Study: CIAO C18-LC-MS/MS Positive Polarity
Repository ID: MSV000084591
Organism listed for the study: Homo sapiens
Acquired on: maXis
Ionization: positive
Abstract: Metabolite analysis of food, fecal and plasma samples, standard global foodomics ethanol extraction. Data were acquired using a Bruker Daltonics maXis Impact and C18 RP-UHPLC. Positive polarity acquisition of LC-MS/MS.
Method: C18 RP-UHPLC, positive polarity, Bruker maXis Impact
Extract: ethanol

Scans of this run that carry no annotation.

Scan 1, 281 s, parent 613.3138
#Product m/z;RelativeIntensity
180.1057;3
190.0879;2
202.0887;7
267.1588;2
295.1241;3
313.1607;7
321.1658;12
322.1655;3
325.1637;14
343.1725;4
365.1570;100
366.1599;25
367.1654;5
396.1461;3
489.2308;5
490.2436;20
491.2431;6
492.2419;3
570.3260;3
611.2869;3
611.3524;2
613.3139;51

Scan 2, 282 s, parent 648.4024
#Product m/z;RelativeIntensity
73.0295;14
87.0469;8
89.0607;60
102.0690;31
123.0829;12
124.0823;23
133.0876;100
134.0921;18
146.0967;13
155.1010;14
166.0885;9
175.0995;12
177.1142;40
180.1034;17
181.0907;8
197.0822;17
211.0982;13
221.1422;12
329.1571;10
345.1490;8
355.1819;8
645.3694;13

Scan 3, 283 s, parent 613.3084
#Product m/z;RelativeIntensity
89.0618;13
123.0422;12
133.0864;9
181.0860;11
209.0833;14
249.1131;9
255.1250;10
267.1275;9
295.1518;10
311.1489;8
321.1624;9
324.1564;11
325.1645;16
327.1475;10
329.1595;10
365.1542;100
366.1558;26
490.2391;20
596.2961;17
597.2978;11
611.3475;14
613.3088;72

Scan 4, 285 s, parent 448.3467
#Product m/z;RelativeIntensity
128.0715;18
161.1338;3
255.2121;2
273.2244;3
430.3360;100
431.3395;31
432.3433;5

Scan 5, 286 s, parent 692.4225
#Product m/z;RelativeIntensity
80.0555;26
87.0449;12
89.0604;68
102.0678;30
124.0809;34
131.0719;16
133.0862;100
137.0575;15
146.0947;13
155.1038;12
177.1130;48
197.0790;20
209.0797;14
211.0942;13
255.1242;12
267.1241;15
301.1593;14
343.1720;16
355.1796;16
387.2064;15
430.3349;72
431.3420;18

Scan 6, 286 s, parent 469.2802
#Product m/z;RelativeIntensity
89.0596;11
123.0413;3
123.0810;3
124.0806;3
133.0867;11
164.0734;3
166.0868;3
177.1142;7
180.1036;5
197.0804;3
209.0827;6
281.1303;3
284.1243;3
299.1420;4
317.1495;3
327.1336;3
345.1476;100
346.1503;17
347.1115;10
347.1508;4
467.2528;3
467.3315;46

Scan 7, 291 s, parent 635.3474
#Product m/z;RelativeIntensity
180.1021;4
299.1369;3
303.1682;3
314.1347;3
332.1418;5
343.1653;11
348.2097;4
357.1466;6
358.1504;3
386.1867;4
387.1935;100
388.1960;22
389.1981;4
421.2380;5
464.2191;24
465.2291;25
466.2298;8
510.2592;14
511.2680;14
512.2636;3
589.3035;12
590.3073;5

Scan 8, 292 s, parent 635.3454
#Product m/z;RelativeIntensity
180.1028;4
299.1393;2
301.1552;3
343.1671;5
348.2083;4
357.1467;6
358.1514;3
386.1849;3
387.1931;100
388.1977;26
389.1981;3
392.1995;3
406.2134;4
421.2375;6
464.2197;25
465.2249;23
466.2336;9
510.2622;12
511.2674;13
512.2679;3
589.3040;13
590.3095;4

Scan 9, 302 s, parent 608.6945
#Product m/z;RelativeIntensity
89.0577;3
123.0394;3
124.0740;7
133.0823;4
164.0684;6
180.0995;100
181.1026;10
182.0779;9
211.0925;3
255.1129;3
287.1348;5
301.1519;7
303.1665;37
304.1689;5
305.1458;3
317.1458;5
347.1596;3
361.1721;3
393.2018;3
411.2147;3
484.2378;20
485.2393;6

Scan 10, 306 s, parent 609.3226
#Product m/z;RelativeIntensity
97.0640;8
123.0411;15
124.0750;10
180.1009;100
181.1030;14
197.0761;15
209.0749;8
255.1152;9
287.1377;19
301.1541;9
303.1678;51
304.1752;12
305.1487;16
317.1450;8
320.1972;19
323.1469;9
329.1507;9
341.1582;9
369.1928;9
411.2011;9
468.1849;11
484.2418;19

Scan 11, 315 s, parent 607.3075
#Product m/z;RelativeIntensity
123.0407;3
148.0744;30
149.0788;4
166.0852;100
167.0889;10
180.1017;7
273.1581;20
274.1590;4
291.1696;33
292.1720;7
299.1374;11
301.1525;6
357.1433;5
452.2152;6
453.2178;3
462.2066;4
480.2103;11
481.2150;6
482.2257;11
587.2869;4
588.2825;3
607.3047;3

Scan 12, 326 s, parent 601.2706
#Product m/z;RelativeIntensity
97.0626;6
109.0643;6
123.0408;11
123.0791;7
181.0835;12
197.0818;11
209.0785;13
253.1388;7
255.1173;7
283.1128;8
285.1215;18
287.1365;7
295.1472;7
299.1374;100
300.1412;17
301.1527;18
303.1351;9
304.1355;8
311.1464;8
341.1560;7
479.1241;7
511.2019;7

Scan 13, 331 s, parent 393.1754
#Product m/z;RelativeIntensity
107.0468;85
108.0504;6
123.0767;8
134.0584;8
152.0681;10
174.0887;8
188.1028;7
211.0865;6
227.1147;75
228.1197;8
229.1300;68
230.1401;7
269.1240;15
271.1116;14
271.1398;7
273.1154;8
287.1348;100
288.1376;20
289.1501;95
290.1543;11
333.1563;10
393.1757;45

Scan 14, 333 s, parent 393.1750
#Product m/z;RelativeIntensity
107.0471;18
109.0633;6
113.0574;7
139.0038;6
151.1065;7
161.0945;8
180.0757;6
181.0818;7
209.0741;7
221.1114;7
226.1121;8
227.1132;11
229.1276;11
241.1234;7
271.1276;7
287.1340;40
289.1509;28
305.1555;7
333.1583;12
355.2550;7
366.1717;8
393.1759;100

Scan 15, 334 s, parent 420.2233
#Product m/z;RelativeIntensity
130.0629;12
166.0841;31
167.0858;3
180.0996;8
235.1202;3
277.1315;3
280.1193;4
295.1408;100
296.1444;19
297.1494;2

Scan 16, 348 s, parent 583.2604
#Product m/z;RelativeIntensity
123.0417;14
137.0579;11
181.0826;7
193.0841;10
195.0990;10
197.0778;11
209.0806;18
211.0940;6
253.1380;11
255.1522;6
267.1199;9
281.1317;7
295.1171;7
295.1504;7
297.1231;100
298.1306;26
299.1415;61
300.1408;9
325.1640;8
558.0143;20
581.2736;8
583.2528;42

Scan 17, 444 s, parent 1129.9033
#Product m/z;RelativeIntensity
149.1317;3
163.1482;2
169.1220;3
177.1645;2
191.1791;3
195.1382;3
209.1527;2
223.1696;3
245.2267;2
249.1851;3
263.2008;3
323.2720;5
341.2844;14
342.2870;3
359.2951;100
360.2983;28
361.3008;4

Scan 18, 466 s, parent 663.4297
#Product m/z;RelativeIntensity
123.0419;6
137.0579;6
181.0845;5
195.0995;4
197.0792;5
209.0785;7
255.1189;4
321.2411;6
329.1561;5
361.2712;5
362.2749;7
363.1414;4
363.1780;8
365.1577;8
365.1916;6
366.1619;4
367.1383;5
367.1718;12
367.2070;5
369.1526;5
369.1872;4
663.4304;100

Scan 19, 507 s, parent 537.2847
#Product m/z;RelativeIntensity
97.0642;8
109.0994;6
123.0404;14
123.0783;7
137.0574;12
142.0256;6
181.0827;9
193.0850;9
209.0781;9
235.1304;7
237.1076;10
251.1252;7
267.1234;7
279.1232;6
293.1371;7
295.1131;10
309.1649;6
363.1754;9
437.2725;7
509.2926;29
510.2957;17
537.2854;100

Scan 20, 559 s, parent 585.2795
#Product m/z;RelativeIntensity
123.0405;5
123.0798;5
137.0580;5
181.0834;7
195.0983;4
209.0771;6
211.0948;3
237.1110;4
253.1040;4
255.1198;5
265.1024;3
267.1208;4
281.1380;3
299.1397;100
300.1419;18
301.1546;22
302.1578;3
313.1642;3
325.1641;4
329.1562;9
341.1573;5
558.0144;5

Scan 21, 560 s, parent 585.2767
#Product m/z;RelativeIntensity
97.0662;4
121.1018;4
123.0412;9
123.0795;4
137.0575;4
181.0840;8
183.0609;3
193.0829;4
195.1021;4
197.0791;6
209.0790;7
221.1144;4
223.0934;6
237.1109;4
255.1211;5
295.1527;4
299.1389;100
300.1422;18
301.1549;21
329.1577;10
341.1549;4
558.0161;7

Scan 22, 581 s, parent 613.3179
#Product m/z;RelativeIntensity
121.0625;28
123.0418;100
123.0800;31
137.0570;46
179.0693;28
179.1061;26
181.0833;85
183.0629;27
193.0824;36
195.0990;49
197.0793;27
209.0780;49
235.1294;32
237.1099;34
255.1196;42
295.1497;36
313.1606;53
323.1463;30
325.1614;29
329.1577;76
341.1556;43
613.3170;26

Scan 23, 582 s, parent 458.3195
#Product m/z;RelativeIntensity
97.0653;3
123.0548;23
123.0795;3
137.0564;3
139.0746;3
141.0655;14
166.0323;5
179.1045;2
181.0843;4
183.0638;4
185.0722;4
195.0987;3
197.0781;6
198.1020;3
209.0779;3
216.1130;100
217.1159;13
237.1091;2
255.1199;6
269.1364;3
274.2525;3
308.2412;3

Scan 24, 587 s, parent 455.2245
#Product m/z;RelativeIntensity
109.1009;3
123.0544;23
123.0786;5
137.0565;2
141.0655;18
147.0915;3
166.0309;3
177.0885;3
179.1047;3
181.0833;4
185.0717;6
188.1186;3
193.0830;4
197.0780;3
198.1023;3
209.0779;6
216.1126;100
217.1171;5
255.1197;3
267.1170;3
305.2967;3
334.2195;7

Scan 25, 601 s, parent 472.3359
#Product m/z;RelativeIntensity
123.0547;25
141.0656;17
166.0317;5
185.0708;5
198.1030;3
216.1128;100
217.1161;15
260.0851;4
319.3098;3
348.2351;5
351.2834;2

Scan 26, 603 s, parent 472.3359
#Product m/z;RelativeIntensity
123.0546;27
124.0577;2
141.0656;17
147.0905;2
166.0315;5
185.0712;6
198.1024;3
216.1130;100
217.1162;14
260.0853;4
319.3115;3
348.2363;5

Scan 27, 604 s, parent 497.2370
#Product m/z;RelativeIntensity
123.0546;17
123.0800;2
141.0656;11
166.0317;4
181.0834;2
185.0707;4
188.1179;2
198.1023;2
216.1130;100
217.1163;11
260.0841;3
314.2838;3
345.3266;3

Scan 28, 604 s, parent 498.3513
#Product m/z;RelativeIntensity
123.0544;21
141.0653;14
166.0316;6
185.0707;5
198.1031;3
216.1131;100
217.1154;15
260.0846;4
314.2834;2
345.3268;3
498.3505;2

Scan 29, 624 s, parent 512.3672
#Product m/z;RelativeIntensity
109.1009;2
123.0547;19
123.0805;3
124.0564;2
124.0861;3
137.0567;2
137.0948;2
141.0654;13
166.0315;5
181.0836;3
185.0717;5
195.0992;2
198.1019;2
209.0770;2
216.1131;100
217.1167;17
237.1095;2
260.0847;4
267.1195;2
359.3425;3

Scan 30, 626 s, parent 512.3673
#Product m/z;RelativeIntensity
123.0547;20
123.0805;3
124.0859;3
141.0655;14
166.0323;5
185.0703;3
188.1178;2
198.1010;2
216.1129;100
217.1159;13
260.0849;4
359.3439;3

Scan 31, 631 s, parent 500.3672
#Product m/z;RelativeIntensity
123.0546;21
141.0655;13
166.0316;4
185.0710;4
198.1027;2
216.1129;100
217.1160;15
260.0851;3
316.2997;2
347.3432;2
376.2663;4

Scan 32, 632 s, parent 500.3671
#Product m/z;RelativeIntensity
123.0547;22
141.0653;14
147.0908;2
166.0314;5
185.0712;4
188.1180;2
198.1023;2
216.1129;100
217.1159;14
260.0853;4
316.3003;2
347.3419;3
376.2679;4

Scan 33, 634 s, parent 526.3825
#Product m/z;RelativeIntensity
97.0655;2
109.1020;3
123.0548;16
123.0795;5
124.0854;4
137.0937;2
141.0657;9
166.0303;4
181.0830;3
185.0707;4
188.1185;2
195.1001;3
209.0789;4
214.0974;2
216.1133;100
217.1163;16
260.0840;5
267.1230;3
295.1512;2
342.3179;3
373.3535;2
526.3777;2

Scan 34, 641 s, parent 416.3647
#Product m/z;RelativeIntensity
122.0715;3
123.0794;6
135.0800;2
150.0671;30
151.0749;100
152.0801;13
163.0751;3
164.0817;3
177.0907;8
191.1061;23
192.1096;3
205.1220;2
416.3646;33

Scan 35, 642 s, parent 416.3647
#Product m/z;RelativeIntensity
122.0720;4
123.0797;5
135.0797;2
149.0958;2
150.0671;29
151.0748;100
152.0795;14
163.0745;3
164.0826;3
177.0906;7
191.1063;23
192.1097;3
205.1222;2
416.3654;28

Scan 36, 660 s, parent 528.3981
#Product m/z;RelativeIntensity
95.0844;2
109.0645;2
109.1011;3
123.0548;20
123.0799;3
124.0856;4
141.0650;12
166.0316;3
181.0847;2
185.0719;3
216.1127;100
217.1157;15
242.2481;8
266.2851;6
284.2955;10
285.2975;3
344.3326;2
375.3754;3
404.2961;5
508.5097;18
509.5149;6
528.3967;2

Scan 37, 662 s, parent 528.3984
#Product m/z;RelativeIntensity
95.0854;2
123.0544;15
123.0800;2
141.0652;11
166.0310;4
185.0710;3
216.1128;100
217.1157;15
242.2485;9
252.2694;2
256.2636;3
266.2844;9
270.2783;5
284.2939;13
285.2990;3
375.3747;2
378.3176;3
404.2968;4
508.5094;22
509.5117;8
510.5129;2
528.3984;3

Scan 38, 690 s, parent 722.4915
#Product m/z;RelativeIntensity
123.0415;2
255.1219;2
329.1597;3
439.2036;16
440.2120;5
495.2668;90
496.2691;35
497.2763;5
551.3290;100
552.3311;38
553.3362;7
607.3920;85
608.3953;39
609.3967;7
663.4536;67
664.4587;31
665.4598;7
666.4635;2
685.4373;11
686.4432;4

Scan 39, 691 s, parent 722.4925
#Product m/z;RelativeIntensity
329.1582;2
439.2045;17
440.2073;4
495.2666;87
496.2698;29
497.2720;5
551.3291;100
552.3326;39
553.3361;7
607.3912;90
608.3956;35
609.3992;6
663.4542;67
664.4564;30
665.4612;7
685.4368;13
686.4385;4

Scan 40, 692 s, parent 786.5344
#Product m/z;RelativeIntensity
122.0972;3
123.0796;3
124.0863;100
125.0893;9
255.1183;2
439.2032;6
495.2672;31
496.2704;8
497.2701;2
551.3282;40
552.3328;18
553.3329;3
607.3927;45
608.3948;20
609.3990;4
663.4524;40
664.4561;16
665.4619;4

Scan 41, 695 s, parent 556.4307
#Product m/z;RelativeIntensity
109.1020;3
123.0536;13
123.0793;8
124.0856;8
137.0975;3
139.0742;3
141.0644;9
181.0835;5
183.0626;3
185.0708;3
197.0793;3
198.1021;3
216.1129;100
217.1167;12
237.1104;3
255.1239;3
270.2816;3
284.2955;5
298.3140;3
432.3304;3
536.5400;10
537.5399;3

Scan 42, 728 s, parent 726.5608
#Product m/z;RelativeIntensity
123.0418;9
137.0572;7
179.0691;4
181.0814;5
197.0781;5
209.0777;5
216.1130;100
217.1162;13
223.0932;4
237.1086;5
251.1258;4
255.1206;8
325.1595;3
329.1571;7
351.1775;4
369.1855;5
381.1892;3
383.2078;3
385.1827;6
387.1980;6
686.4385;4
726.5591;19

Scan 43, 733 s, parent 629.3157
#Product m/z;RelativeIntensity
123.0410;45
137.0560;22
181.0833;46
183.0608;27
193.0843;18
195.0987;17
197.0793;32
209.0777;32
221.1152;15
237.1104;28
251.1226;17
255.1187;61
267.1206;27
295.1533;21
311.1458;18
313.1617;33
323.1462;18
325.1612;25
329.1571;100
341.1604;26
387.2004;16
629.3159;17

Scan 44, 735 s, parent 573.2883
#Product m/z;RelativeIntensity
123.0409;70
123.0805;25
137.0576;43
179.0660;20
181.0807;36
183.0636;32
195.0993;49
197.0781;44
209.0780;30
237.1088;31
253.1417;22
255.1205;44
265.1050;19
267.1195;20
271.1144;19
283.1152;18
313.1626;41
327.1427;19
329.1573;100
330.1589;17
571.4655;24
573.2877;19

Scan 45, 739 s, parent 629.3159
#Product m/z;RelativeIntensity
123.0413;38
137.0565;31
179.0680;14
181.0829;27
195.0993;33
197.0787;20
209.0784;34
223.0960;14
235.1297;18
237.1117;22
251.1273;13
253.1013;19
255.1193;51
295.1516;19
311.1469;19
313.1616;42
323.1478;18
325.1599;22
327.1390;14
329.1581;100
330.1613;14
341.1576;27

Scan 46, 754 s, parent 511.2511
#Product m/z;RelativeIntensity
121.0626;38
123.0408;100
137.0589;25
163.0723;24
165.0505;24
177.0896;29
181.0832;69
193.0847;28
197.0790;31
209.0783;62
221.1156;24
223.0950;41
237.1098;40
251.0889;33
251.1245;34
253.1031;27
255.1214;23
265.1043;27
267.1210;44
323.1431;24
509.2636;25
511.2480;27

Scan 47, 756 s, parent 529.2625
#Product m/z;RelativeIntensity
123.0412;100
137.0567;29
179.0677;27
181.0832;47
195.0977;40
197.0787;57
209.0765;56
211.0931;32
221.1121;22
223.0931;50
237.1113;22
255.1212;55
267.1198;27
271.1163;24
281.1364;23
283.1169;31
311.1474;25
313.1618;22
329.1611;32
341.1560;24
527.2856;23
529.2601;25

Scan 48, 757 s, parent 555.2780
#Product m/z;RelativeIntensity
123.0415;100
137.0569;57
165.0510;33
177.0890;33
179.0673;36
181.0838;79
195.0984;43
197.0791;74
209.0785;64
211.0949;36
223.0940;43
235.1293;34
237.1104;71
251.1240;39
253.1047;31
267.1208;42
283.1156;34
293.1367;35
295.1127;40
295.1514;43
309.1299;38
351.1772;34

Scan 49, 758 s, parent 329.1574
#Product m/z;RelativeIntensity
109.0640;13
121.0624;17
123.0420;55
125.0208;15
137.0589;21
138.0632;10
163.0734;7
163.1099;7
165.0499;12
181.0841;28
183.0634;72
184.0606;10
195.0976;9
197.0780;39
197.1147;13
223.0964;12
239.0861;10
253.1399;10
255.1219;100
256.1201;8
327.1767;12
329.1545;38

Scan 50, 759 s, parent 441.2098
#Product m/z;RelativeIntensity
123.0413;100
137.0569;40
177.0878;36
179.0679;31
179.1017;25
181.0843;48
183.0625;36
193.0830;35
195.0980;36
197.0782;60
209.0781;63
223.0939;44
235.1294;40
237.1086;97
237.1465;30
251.0902;24
251.1256;43
255.1196;68
267.1198;35
309.1342;28
439.2280;34
441.2081;25

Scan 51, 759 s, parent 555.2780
#Product m/z;RelativeIntensity
123.0415;100
137.0554;43
179.0668;36
181.0830;85
183.0619;41
193.0839;43
195.0988;32
197.0765;38
209.0785;49
235.1311;38
237.1106;60
255.1217;56
267.1198;33
281.1364;32
293.1364;32
295.1532;46
307.1508;27
309.1324;29
311.1455;41
313.1620;36
325.1626;30
553.2904;30

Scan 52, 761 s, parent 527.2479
#Product m/z;RelativeIntensity
123.0412;100
137.0580;25
165.0510;34
179.0689;26
179.1034;28
181.0837;65
183.0618;29
193.0820;35
195.1005;30
197.0778;33
207.1015;28
209.0791;86
211.0939;24
223.0936;48
237.1094;34
251.1265;27
255.1201;36
267.1203;55
283.1143;32
295.1497;26
525.2663;25
527.2471;29

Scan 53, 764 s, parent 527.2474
#Product m/z;RelativeIntensity
123.0415;100
137.0568;36
177.0875;33
179.1038;23
181.0827;62
191.0666;23
193.0830;24
195.0979;35
197.0784;41
207.0998;28
209.0782;69
221.1145;43
223.0957;39
237.1102;36
251.1249;33
255.1210;27
267.1190;44
281.1358;26
293.1723;23
325.1604;26
339.1771;25
525.2639;27

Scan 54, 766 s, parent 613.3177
#Product m/z;RelativeIntensity
123.0407;78
137.0570;33
181.0829;54
183.0618;37
193.0823;27
195.0985;38
197.0775;45
209.0786;53
237.1097;37
253.1027;36
255.1192;42
295.1186;23
295.1513;31
307.1516;24
309.1303;25
311.1463;39
313.1611;64
329.1572;100
330.1610;23
341.1573;28
611.3299;27
613.3119;24

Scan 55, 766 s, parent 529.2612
#Product m/z;RelativeIntensity
123.0417;100
137.0568;58
179.0661;22
179.1061;27
181.0845;51
193.0831;45
195.0992;63
197.0772;45
209.0778;82
210.0829;22
211.0929;41
223.0934;43
237.1113;29
251.1249;26
255.1223;55
267.1193;39
269.1352;29
271.1127;24
281.1329;23
283.1155;42
311.1468;28
329.1570;26

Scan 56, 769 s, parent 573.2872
#Product m/z;RelativeIntensity
123.0411;82
137.0586;33
177.0884;21
179.0683;23
181.0830;56
183.0625;25
193.0838;20
195.1002;30
197.0775;52
209.0784;52
211.0944;25
237.1109;34
253.1023;22
255.1197;65
267.1214;25
281.1374;25
311.1469;29
313.1656;29
329.1573;100
571.2807;23
571.4702;23
571.5039;23

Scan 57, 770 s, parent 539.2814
#Product m/z;RelativeIntensity
119.0841;35
123.0415;100
137.0574;51
145.0996;29
177.0874;48
181.0827;79
193.0838;31
195.0978;56
197.0790;40
209.0782;51
221.1160;48
223.0932;36
235.1297;46
237.1085;38
255.1223;34
267.1204;40
279.1190;38
293.1344;34
293.1715;26
295.1145;46
295.1536;66
537.2696;33

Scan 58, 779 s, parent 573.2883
#Product m/z;RelativeIntensity
123.0411;80
137.0567;45
181.0829;64
183.0613;22
195.0979;26
197.0783;53
209.0771;37
223.0942;27
237.1109;29
239.1245;20
251.1230;19
255.1205;66
267.1176;23
311.1471;21
313.1618;32
325.1595;23
327.1401;18
329.1570;100
443.2247;17
571.2780;25
571.3022;26
571.4710;20

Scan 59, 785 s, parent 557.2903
#Product m/z;RelativeIntensity
123.0408;89
137.0563;38
181.0830;100
183.0617;35
193.0830;33
195.0979;42
197.0775;49
209.0786;42
223.0943;39
235.1284;30
237.1087;33
251.1246;33
253.1407;35
255.1194;47
293.1726;30
295.1151;31
295.1521;30
311.1463;30
313.1613;30
329.1574;36
555.2735;32
557.2935;35

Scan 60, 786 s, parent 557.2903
#Product m/z;RelativeIntensity
123.0412;100
137.0566;57
181.0830;81
183.0630;35
195.0986;39
197.0775;41
209.0784;50
223.0930;42
235.1287;30
237.1100;45
251.1248;29
253.1057;33
253.1410;32
255.1195;42
267.1221;31
295.1526;42
309.1649;31
311.1482;39
313.1640;37
329.1565;36
555.2784;28
557.2980;33

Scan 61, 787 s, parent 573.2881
#Product m/z;RelativeIntensity
123.0410;94
137.0562;59
181.0831;100
183.0620;40
193.0818;30
195.1000;45
197.0779;61
209.0781;48
211.0932;43
223.0935;31
237.1075;41
253.1066;30
253.1413;45
255.1208;77
267.1194;37
269.1370;29
295.1512;37
311.1438;35
313.1620;48
325.1637;28
329.1567;82
571.3087;42

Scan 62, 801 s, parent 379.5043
#Product m/z;RelativeIntensity
97.0632;7
111.0806;8
113.9640;6
115.9586;100
133.9693;32
139.0071;10
149.9415;6
151.0735;7
157.0177;8
167.9454;7
172.9912;18
175.0257;6
182.9788;7
186.9683;8
195.0389;8
195.0990;6
208.9661;7
246.9202;11
271.9336;8
309.9457;7
331.9427;6
373.9643;7
